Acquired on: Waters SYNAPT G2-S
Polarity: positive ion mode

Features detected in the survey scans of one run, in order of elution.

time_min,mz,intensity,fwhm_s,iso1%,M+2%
3.13,137.986,6.5e2,5,13,-
3.43,137.986,6.2e2,17,-,-
3.81,131.929,5.6e2,3,-,-
4.16,131.929,5.6e2,11,-,-
4.16,97.968,5.7e2,9,-,-
4.45,131.929,5.5e2,15,-,-
4.47,137.986,6.5e2,4,-,-
4.66,97.968,6.8e2,2,-,-
4.84,131.929,5.4e2,3,-,-
5.88,96.960,1.4e3,150,-,-
6.01,137.986,6.8e2,6,-,-
6.02,131.929,6.1e2,3,-,-
6.31,131.928,5.7e2,1,-,-
6.48,131.928,6.0e2,6,-,-
6.49,84.959,1.3e3,4,-,-
6.93,288.213,1.9e3,4,-,-
7.23,137.986,6.3e2,5,16,-
7.48,97.968,5.7e2,2,-,-
7.60,96.960,1.6e3,35,-,-
7.67,137.986,9.2e2,9,10,-
7.82,97.968,5.4e2,8,-,-
7.85,137.986,7.4e2,5,-,-
7.98,137.986,7.7e2,10,-,-
8.08,96.960,1.5e3,52,-,-
8.22,464.293,5.9e2,3,-,-
8.27,137.986,6.7e2,6,-,-
8.45,137.986,8.6e2,9,-,-
8.55,560.254,1.5e3,5,-,-
8.55,227.141,1.0e3,8,-,-
8.55,552.196,9.6e2,10,-,-
8.55,1055.561,8.0e2,6,-,-
8.55,128.061,7.6e2,9,-,-
8.55,571.211,6.7e2,13,-,-
8.55,155.084,6.4e2,6,-,-
8.55,211.146,6.3e2,6,-,-
8.58,337.248,8.8e3,8,27,5
8.58,517.295,6.3e3,10,28,6
8.58,1033.579,4.8e3,6,37,8
8.58,319.238,3.5e3,6,25,-
8.58,1048.602,3.1e3,6,42,33
